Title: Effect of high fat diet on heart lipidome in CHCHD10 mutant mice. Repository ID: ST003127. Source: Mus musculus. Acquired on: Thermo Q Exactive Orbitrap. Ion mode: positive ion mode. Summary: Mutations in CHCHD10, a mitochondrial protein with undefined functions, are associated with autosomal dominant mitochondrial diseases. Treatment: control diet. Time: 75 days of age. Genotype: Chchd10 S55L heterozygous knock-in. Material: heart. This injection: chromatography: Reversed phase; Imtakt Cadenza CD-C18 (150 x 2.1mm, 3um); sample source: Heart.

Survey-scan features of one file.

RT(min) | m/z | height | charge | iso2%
22.38 | 982.783 | 2.3e5 | - | -
22.38 | 535.379 | 2.0e5 | - | -
22.40 | 657.583 | 1.0e6 | 1 | -
22.40 | 794.687 | 7.8e5 | 1 | -
22.40 | 1035.760 | 5.8e5 | 1 | 41
22.40 | 718.634 | 5.4e5 | 1 | -
22.40 | 1013.776 | 2.0e5 | - | -
22.42 | 597.488 | 3.8e6 | 1 | -
22.42 | 651.647 | 3.3e6 | 1 | -
22.42 | 1030.805 | 2.1e6 | 1 | 29
22.42 | 830.662 | 2.0e6 | 1 | 19
22.42 | 654.603 | 1.2e6 | 1 | -
22.42 | 812.695 | 9.3e5 | - | -
22.42 | 792.553 | 8.2e5 | 1 | -
22.42 | 680.619 | 8.1e5 | 1 | -
22.42 | 674.607 | 7.3e5 | 1 | -
22.42 | 1061.774 | 6.5e5 | 1 | 30
22.42 | 904.759 | 4.8e5 | 1 | -
22.42 | 1014.786 | 4.5e5 | 1 | -
22.42 | 621.487 | 3.3e5 | 1 | -
22.42 | 677.661 | 3.0e5 | - | -
22.42 | 684.627 | 2.7e5 | - | -
22.42 | 1080.820 | 2.4e5 | 1 | -
22.42 | 1008.799 | 2.4e5 | 1 | -
22.42 | 1009.744 | 2.3e5 | - | -
22.42 | 620.573 | 2.1e5 | - | -
22.44 | 662.644 | 4.0e6 | 1 | -
22.44 | 644.633 | 2.6e6 | 1 | -
22.44 | 1004.790 | 6.3e5 | 1 | -
22.44 | 578.522 | 5.8e5 | - | -
22.44 | 634.585 | 5.5e5 | 1 | -
22.44 | 646.612 | 3.8e5 | 1 | -
22.44 | 1040.800 | 3.6e5 | - | -
22.44 | 1039.793 | 3.3e5 | - | -
22.44 | 389.304 | 3.3e5 | - | -
22.44 | 385.273 | 3.1e5 | - | -
22.44 | 698.609 | 2.0e5 | - | -
22.46 | 1056.820 | 3.1e6 | 1 | -
22.46 | 819.625 | 1.4e6 | 1 | 20
22.46 | 835.600 | 9.1e5 | 1 | -
22.46 | 797.643 | 9.0e5 | - | -
22.46 | 886.723 | 6.7e5 | 1 | -
22.46 | 860.707 | 6.3e5 | 1 | 23
22.46 | 841.681 | 5.7e5 | 1 | -
22.46 | 650.609 | 4.9e5 | 1 | -
22.46 | 619.568 | 2.8e5 | - | -
22.46 | 706.633 | 2.6e5 | - | -
22.46 | 788.894 | 2.4e5 | 1 | -
22.46 | 616.576 | 2.3e5 | - | -
22.46 | 515.425 | 2.0e5 | - | -
22.48 | 668.654 | 3.2e6 | 1 | 12
22.48 | 726.639 | 1.0e6 | 1 | -
22.48 | 709.613 | 9.3e5 | 1 | -
22.48 | 613.572 | 6.7e5 | - | -
22.48 | 415.211 | 2.1e5 | - | -
22.50 | 658.610 | 3.7e6 | 1 | 8
22.50 | 1170.851 | 1.1e6 | 1 | 29
22.50 | 627.535 | 8.6e5 | 1 | -
22.50 | 674.583 | 6.2e5 | 1 | -
22.50 | 698.664 | 4.5e5 | 1 | -
22.50 | 840.728 | 3.7e5 | 1 | -
22.50 | 784.664 | 3.3e5 | - | -
22.50 | 482.405 | 3.0e5 | - | -
22.50 | 666.638 | 2.8e5 | - | -
22.50 | 1153.826 | 2.8e5 | 1 | -
22.50 | 763.763 | 2.6e5 | - | -
22.50 | 778.799 | 2.4e5 | - | -
22.50 | 857.748 | 2.1e5 | - | -
22.50 | 1016.801 | 2.1e5 | - | -
22.52 | 723.732 | 3.6e6 | 1 | 15
22.52 | 737.748 | 3.6e6 | 1 | 15
22.52 | 680.665 | 2.3e6 | 1 | -
22.52 | 694.681 | 1.2e6 | 1 | -
22.52 | 600.607 | 1.1e6 | 1 | -
22.52 | 710.721 | 7.5e5 | 1 | -
22.52 | 823.714 | 6.9e5 | 1 | -
22.52 | 784.584 | 5.8e5 | - | -
22.52 | 664.650 | 5.5e5 | - | -
22.52 | 665.588 | 5.5e5 | - | -
22.52 | 916.706 | 4.6e5 | 1 | -
22.52 | 1075.841 | 3.6e5 | 1 | -
22.52 | 646.641 | 3.6e5 | - | -
22.52 | 1106.834 | 3.5e5 | 1 | -
22.52 | 825.484 | 3.2e5 | - | -
22.52 | 282.279 | 2.7e5 | - | -
22.52 | 739.055 | 2.4e5 | - | -
22.54 | 683.597 | 2.5e6 | 1 | -
22.54 | 700.623 | 2.4e6 | 1 | -
22.54 | 1058.820 | 1.3e6 | 1 | 24
22.54 | 532.411 | 9.5e5 | - | -
22.54 | 673.517 | 5.8e5 | 1 | -
22.54 | 1082.834 | 3.5e5 | 1 | -
22.54 | 796.632 | 3.2e5 | - | -
22.54 | 858.724 | 2.8e5 | - | -
22.54 | 888.766 | 2.0e5 | - | -
22.56 | 656.581 | 1.3e6 | - | -
22.56 | 676.623 | 9.4e5 | 1 | -
22.56 | 708.612 | 9.2e5 | - | -
22.56 | 812.616 | 6.4e5 | 1 | -
22.56 | 720.687 | 5.0e5 | 1 | -
